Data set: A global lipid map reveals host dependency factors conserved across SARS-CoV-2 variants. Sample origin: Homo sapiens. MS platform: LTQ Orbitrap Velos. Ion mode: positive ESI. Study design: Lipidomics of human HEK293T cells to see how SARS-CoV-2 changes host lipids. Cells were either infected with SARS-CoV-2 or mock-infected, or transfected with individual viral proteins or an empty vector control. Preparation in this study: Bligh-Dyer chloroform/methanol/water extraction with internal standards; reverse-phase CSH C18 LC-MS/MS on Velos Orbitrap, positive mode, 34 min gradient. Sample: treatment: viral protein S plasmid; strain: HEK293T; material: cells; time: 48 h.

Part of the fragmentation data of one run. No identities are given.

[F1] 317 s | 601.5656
584.507=1.000|583.224=0.406|301.306=0.210|519.120=0.150|328.135=0.135|542.645=0.111|541.178=0.110|557.539=0.105|442.242=0.099|543.451=0.092|321.892=0.092|520.699=0.079|539.487=0.064|346.095=0.058|467.882=0.056|429.185=0.054|453.395=0.051|177.158=0.050

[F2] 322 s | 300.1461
300.146=1.000|138.899=0.008|167.809=0.008|260.878=0.007|291.282=0.007|239.066=0.007|248.968=0.007|159.048=0.007|186.035=0.007|106.973=0.006|107.913=0.006

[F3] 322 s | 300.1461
283.211=1.000|282.331=0.740|132.897=0.258|281.246=0.249|268.277=0.225|263.234=0.116|128.058=0.104|272.088=0.103|257.237=0.091|226.202=0.075|105.135=0.074|269.301=0.070|140.166=0.068|90.122=0.061|144.961=0.061|249.296=0.057|199.086=0.050|238.240=0.048

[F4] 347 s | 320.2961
212.213=1.000|228.285=0.366|91.091=0.103|302.135=0.071|284.313=0.045|303.308=0.044

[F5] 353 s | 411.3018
117.052=1.000|393.302=0.275|353.182=0.250|329.077=0.101|276.322=0.057|337.193=0.055|271.204=0.048|312.233=0.047|374.409=0.045|278.866=0.045|351.286=0.045

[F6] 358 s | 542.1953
525.421=1.000|524.316=0.630|441.435=0.348|484.284=0.313|523.200=0.283|487.836=0.269|491.706=0.250|184.202=0.242|492.486=0.239|533.992=0.151|467.422=0.125|258.314=0.121|371.323=0.115|455.403=0.113|481.433=0.103|410.359=0.086|378.924=0.086|521.881=0.081

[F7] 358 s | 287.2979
287.298=1.000|242.240=0.226|241.237=0.097|177.068=0.016|240.233=0.012

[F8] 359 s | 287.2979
241.224=1.000|242.189=0.461|240.231=0.138

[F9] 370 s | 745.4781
684.775=1.000|687.420=0.829|728.455=0.723|685.444=0.664|727.565=0.552|686.210=0.425|415.242=0.415|701.175=0.358|717.263=0.348|644.138=0.346|604.865=0.329|535.213=0.321|625.513=0.304|715.307=0.291|699.584=0.281|609.416=0.279|519.227=0.261|709.593=0.261

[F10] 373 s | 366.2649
348.291=1.000|330.306=0.927|305.359=0.866|349.340=0.637|347.405=0.472|331.375=0.454|281.797=0.260|306.365=0.193|222.158=0.192|253.227=0.185|82.086=0.169|324.137=0.168|88.107=0.161|280.918=0.157|225.175=0.148|284.298=0.142|231.121=0.141|298.267=0.123

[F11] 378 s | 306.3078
213.196=1.000|212.204=0.522|91.039=0.186|92.021=0.080

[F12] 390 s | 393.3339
375.356=1.000|155.050=0.269|331.349=0.157|357.354=0.111|281.181=0.108|335.356=0.102|160.986=0.089|333.326=0.088|239.122=0.081|187.170=0.079|137.115=0.079|251.278=0.077|135.085=0.073|167.147=0.063|293.249=0.060|349.186=0.058|109.096=0.055|115.076=0.054

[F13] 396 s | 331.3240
270.271=1.000|269.268=0.334|331.327=0.135|268.265=0.099

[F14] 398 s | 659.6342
642.517=1.000|641.335=0.610|268.293=0.272|516.380=0.254|331.376=0.223|600.614=0.218|330.391=0.213|599.148=0.208|460.336=0.199|618.308=0.152|577.276=0.152|459.314=0.148|435.271=0.130|613.828=0.123|315.117=0.119|397.102=0.098|519.200=0.089|539.936=0.083

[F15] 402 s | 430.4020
102.128=1.000|331.170=0.240|98.984=0.101|110.944=0.070|101.061=0.068|380.956=0.066|306.676=0.064|226.047=0.063|381.389=0.062|352.212=0.061|277.266=0.061|354.406=0.060|179.117=0.060|298.278=0.060|255.022=0.058|258.953=0.058|148.945=0.058|190.120=0.058

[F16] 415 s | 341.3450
84.034=1.000|85.059=0.455|322.349=0.200|113.997=0.198|267.289=0.164|115.041=0.146

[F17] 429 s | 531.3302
473.223=1.000|513.354=0.541|485.186=0.318|486.413=0.249|512.513=0.173|471.345=0.161|359.277=0.140|404.486=0.125|390.322=0.097|446.185=0.097|514.504=0.096|383.901=0.077|389.377=0.074|459.308=0.074|449.217=0.070|265.255=0.069|443.327=0.068|235.149=0.059

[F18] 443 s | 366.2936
274.241=1.000|240.269=0.676|330.356=0.315|348.318=0.071|349.320=0.052|136.110=0.047

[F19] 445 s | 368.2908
368.291=1.000|91.055=0.108|276.228=0.092|240.270=0.037|275.235=0.033|330.316=0.017|92.058=0.015|274.231=0.013|241.274=0.010|309.280=0.008|331.320=0.007|238.255=0.005|136.112=0.005

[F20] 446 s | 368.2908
276.282=1.000|350.315=0.482|275.308=0.433|91.103=0.374|330.397=0.351|274.275=0.281|309.342=0.206|306.358=0.205|351.289=0.125|293.227=0.085|310.185=0.060|137.115=0.058|209.121=0.057|289.016=0.054|97.055=0.050|333.275=0.047|149.155=0.047|294.214=0.046

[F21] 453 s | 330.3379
238.254=1.000|269.268=0.872|239.262=0.340|268.265=0.139

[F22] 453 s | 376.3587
136.045=1.000|91.085=0.255|284.320=0.188|268.277=0.170|358.276=0.123|252.283=0.084|239.237=0.069|359.345=0.047|125.138=0.040

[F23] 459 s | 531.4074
184.074=1.000|185.078=0.388|186.079=0.262|104.107=0.045

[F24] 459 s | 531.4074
184.066=1.000|512.450=0.704|513.438=0.405|185.027=0.334|186.040=0.114

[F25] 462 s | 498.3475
480.380=1.000|479.389=0.404|184.045=0.275|185.059=0.137|104.054=0.087|186.029=0.062|478.388=0.040

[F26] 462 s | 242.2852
242.286=1.000|207.140=0.005

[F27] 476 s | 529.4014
184.073=1.000|512.459=0.901|185.112=0.064

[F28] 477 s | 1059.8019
184.074=1.000|104.107=0.846|530.405=0.722|531.407=0.494|529.401=0.466|185.078=0.203|105.111=0.145|512.394=0.089|513.396=0.069|492.308=0.058|511.389=0.057|186.078=0.050

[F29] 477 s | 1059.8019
530.392=1.000|529.396=0.723|531.424=0.629|633.547=0.273|634.590=0.222|512.454=0.147|632.456=0.145|513.375=0.130|551.344=0.129|511.342=0.125|544.443=0.065

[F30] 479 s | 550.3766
491.303=1.000|104.107=0.582|550.377=0.232|184.074=0.065

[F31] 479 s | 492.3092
492.310=1.000|146.983=0.245|346.335=0.149|448.285=0.031|176.993=0.010|368.316=0.010

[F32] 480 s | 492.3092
346.379=1.000|146.950=0.861|474.289=0.802|368.400=0.411|448.343=0.353|431.243=0.269|475.324=0.220|483.441=0.112|436.159=0.112|384.318=0.104|392.892=0.101|380.065=0.065|456.289=0.061|407.346=0.059|405.487=0.053|411.331=0.045|434.456=0.042|245.948=0.041

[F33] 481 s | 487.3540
346.698=1.000|470.002=0.599|469.292=0.566|426.361=0.083

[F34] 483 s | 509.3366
491.362=1.000|368.382=0.400|465.462=0.391|447.448=0.312|367.354=0.100|490.408=0.095|386.347=0.088|164.019=0.047|453.374=0.046

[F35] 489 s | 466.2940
448.349=1.000|346.411=0.618|368.364=0.242|449.479=0.076|386.476=0.062|194.987=0.054

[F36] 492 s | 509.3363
448.347=1.000|466.347=0.997|491.294=0.166|465.402=0.056|447.362=0.047

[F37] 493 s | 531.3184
470.266=1.000|531.319=0.858|184.074=0.471|104.107=0.253|167.980=0.245|185.078=0.133|105.111=0.060|488.277=0.049|186.079=0.045

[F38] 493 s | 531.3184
470.264=1.000|512.397=0.435|513.388=0.177|184.012=0.145|469.224=0.055|185.073=0.047|471.270=0.043

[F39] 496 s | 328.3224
327.383=1.000|328.323=0.422|328.385=0.120|327.335=0.021|328.273=0.020|327.352=0.013|327.312=0.009|328.180=0.006|328.292=0.005

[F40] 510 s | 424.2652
301.137=1.000|225.117=0.359|105.015=0.132|329.209=0.082

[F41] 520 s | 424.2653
301.133=1.000|225.103=0.346|105.031=0.109|329.187=0.072

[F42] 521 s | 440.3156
422.369=1.000|397.294=0.251|421.409=0.186

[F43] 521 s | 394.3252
358.365=1.000|377.404=0.934|302.208=0.713|268.239=0.395|376.341=0.293|359.370=0.179|144.074=0.077|336.371=0.074|91.123=0.065|303.181=0.061|311.951=0.050|308.353=0.048|350.367=0.048|332.181=0.044

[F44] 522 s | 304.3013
286.124=1.000|259.277=0.340|109.122=0.262|231.149=0.220|287.336=0.185|268.099=0.171|257.313=0.146|137.073=0.143|124.067=0.111|219.063=0.106|227.264=0.101|153.124=0.063|269.273=0.061|228.163=0.057|93.098=0.052|209.235=0.047|213.209=0.041

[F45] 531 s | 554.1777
537.476=1.000|511.318=0.331|536.330=0.323|268.243=0.281|508.567=0.148|472.058=0.138|444.687=0.117|431.387=0.116|341.194=0.113|535.241=0.109|413.282=0.106|486.185=0.106|518.629=0.099|496.301=0.097|494.326=0.094|387.313=0.089|327.015=0.085|381.257=0.079

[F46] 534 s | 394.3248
302.296=1.000|376.377=0.306|91.102=0.127|377.311=0.111|336.374=0.076|136.124=0.062|309.045=0.061|144.065=0.044

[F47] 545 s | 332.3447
313.359=1.000|247.045=0.145|286.286=0.095|136.181=0.052|271.335=0.043

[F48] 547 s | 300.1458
300.146=1.000|268.265=0.032|283.263=0.020|282.279=0.009|269.267=0.008|288.053=0.008|116.128=0.008|225.064=0.007|152.913=0.007|127.897=0.006

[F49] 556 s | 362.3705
269.323=1.000|91.057=0.130|92.046=0.048|270.308=0.041

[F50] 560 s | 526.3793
508.472=1.000|507.493=0.982|184.085=0.422|185.068=0.145|506.610=0.068|509.430=0.059

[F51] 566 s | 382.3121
364.386=1.000|300.337=0.804|365.221=0.248|363.370=0.243|323.944=0.132|145.154=0.115|301.214=0.115|245.147=0.109|301.958=0.101|316.291=0.095|265.235=0.083|133.112=0.081|198.177=0.071|322.324=0.070|348.349=0.070|223.015=0.070|347.420=0.064|296.299=0.060

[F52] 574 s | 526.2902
465.237=1.000|526.290=0.854|167.980=0.264|483.247=0.044

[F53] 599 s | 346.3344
272.343=1.000|271.314=0.290|290.294=0.139|253.289=0.128|135.108=0.084|121.059=0.071|136.071=0.065|97.093=0.048|81.048=0.041

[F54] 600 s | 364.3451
272.290=1.000|290.283=0.751|346.368=0.582|254.287=0.246|271.317=0.231|345.369=0.186|253.311=0.086|289.168=0.058

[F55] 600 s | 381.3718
137.132=1.000|363.346=0.878|162.067=0.552|128.851=0.532|281.137=0.531|349.765=0.522|323.660=0.519|98.097=0.515|125.901=0.503|148.911=0.500|94.998=0.494|145.970=0.492|137.095=0.485|205.767=0.477|171.027=0.466|93.077=0.454

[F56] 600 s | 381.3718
364.343=1.000|363.356=0.584|346.409=0.317|321.085=0.111|345.387=0.059|323.075=0.050|251.247=0.049

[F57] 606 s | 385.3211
324.327=1.000|385.321=0.899

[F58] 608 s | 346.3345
272.332=1.000|271.320=0.191|328.374=0.167|121.141=0.131|197.133=0.099|298.361=0.097|135.077=0.074|172.224=0.071|149.175=0.062|126.019=0.058|97.128=0.055|136.130=0.052|107.096=0.050|318.135=0.049|95.123=0.046|96.055=0.044|98.039=0.043|182.113=0.043

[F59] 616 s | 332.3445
106.110=1.000|287.069=0.862|288.089=0.757|276.083=0.742|273.175=0.603|214.008=0.582|88.060=0.435|128.998=0.429|290.330=0.429|300.375=0.362|272.222=0.308|247.032=0.279

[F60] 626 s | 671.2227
589.305=1.000|611.344=0.710|653.596=0.605|573.364=0.583|613.303=0.372|652.522=0.254|612.171=0.183|325.215=0.173|311.165=0.170|537.509=0.170|595.565=0.136|597.515=0.131|470.761=0.121|610.524=0.119|602.565=0.112|586.224=0.106|559.247=0.105|556.552=0.105

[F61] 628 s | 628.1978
610.570=1.000|527.250=0.930|611.388=0.903|609.546=0.894|567.451=0.820|510.331=0.563|512.363=0.489|570.443=0.452|546.201=0.434|541.452=0.395|568.191=0.368|569.666=0.321|485.182=0.313|543.233=0.295|323.288=0.294|445.280=0.282|415.414=0.277|393.231=0.273

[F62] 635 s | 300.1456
300.146=1.000|268.266=0.021|239.233=0.009|136.006=0.009|94.934=0.008|136.894=0.008|283.178=0.008|100.011=0.008|269.267=0.008|120.967=0.007|298.246=0.007|163.199=0.007|231.010=0.007|272.760=0.007

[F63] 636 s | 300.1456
282.350=1.000|283.308=0.627|88.120=0.200|236.300=0.093|252.180=0.079|258.146=0.074|288.686=0.061|141.117=0.055|161.015=0.052|241.059=0.044

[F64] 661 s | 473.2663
329.265=1.000|456.411=0.586|417.179=0.524|455.554=0.521|415.382=0.501|330.406=0.289|454.785=0.198|427.956=0.180|357.143=0.170|429.457=0.128|417.974=0.116|341.255=0.111|430.303=0.110|209.082=0.109|181.026=0.106|405.235=0.106|283.010=0.103|445.370=0.101

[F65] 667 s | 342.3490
283.267=1.000|330.010=0.727|113.994=0.694|147.011=0.632|100.926=0.603

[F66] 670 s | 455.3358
437.243=1.000|397.233=0.392|323.371=0.236|418.891=0.181|297.234=0.163|313.166=0.156|372.996=0.148|338.417=0.144|284.284=0.128|328.354=0.108|283.175=0.103|368.330=0.101|315.236=0.096|380.016=0.089|438.299=0.089|367.371=0.088|351.347=0.081|412.296=0.072

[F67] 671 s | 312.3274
312.328=1.000|102.092=0.006

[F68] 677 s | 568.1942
519.184=1.000|550.656=0.795|551.611=0.787|371.171=0.701|549.410=0.283|485.769=0.216|510.354=0.176|467.498=0.156|401.199=0.146|369.287=0.135|321.213=0.126|435.024=0.125|377.786=0.120|503.206=0.120|197.008=0.111|255.177=0.109|420.232=0.105|509.451=0.104

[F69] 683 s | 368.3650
269.278=1.000|309.290=0.561|350.396=0.455|327.048=0.236|351.387=0.198|312.310=0.120|251.280=0.120|335.351=0.118|209.209=0.117|187.184=0.109|310.336=0.105|227.202=0.101|238.292=0.082|308.255=0.082|147.149=0.080|149.175=0.079|311.045=0.072|295.281=0.059

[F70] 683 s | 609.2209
551.358=1.000|591.613=0.843|527.149=0.699|549.457=0.672|552.213=0.378|592.400=0.354|590.296=0.272|357.373=0.235|570.746=0.231|367.335=0.186|255.241=0.185|437.497=0.184|533.966=0.165|524.200=0.156|541.530=0.156|507.872=0.156|175.035=0.153|331.408=0.153

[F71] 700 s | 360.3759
169.100=1.000|278.030=0.953|106.115=0.587|313.189=0.472|315.299=0.454|85.010=0.421|160.171=0.408|88.055=0.372|213.034=0.305|284.968=0.301|303.277=0.294|302.145=0.293|243.236=0.199|322.270=0.109

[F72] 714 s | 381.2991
380.351=1.000|381.298=0.835|381.353=0.221|380.304=0.017|380.387=0.015|380.439=0.010|381.391=0.010|380.423=0.008

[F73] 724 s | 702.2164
685.600=1.000|445.191=0.714|684.790=0.584|428.933=0.433|503.418=0.272|666.747=0.260|487.527=0.256|184.167=0.223|628.609=0.213|682.178=0.200|598.349=0.179|683.407=0.170|552.319=0.167|223.058=0.158|280.224=0.151|642.300=0.137|619.588=0.135|643.473=0.132

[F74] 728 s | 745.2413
727.661=1.000|685.199=0.606|726.792=0.394|725.965=0.354|687.276=0.292|629.798=0.271|184.065=0.251|647.408=0.249|709.236=0.230|677.334=0.204|725.286=0.199|422.327=0.198|663.195=0.195|573.459=0.189|365.114=0.178|531.319=0.172|477.477=0.141|565.685=0.129
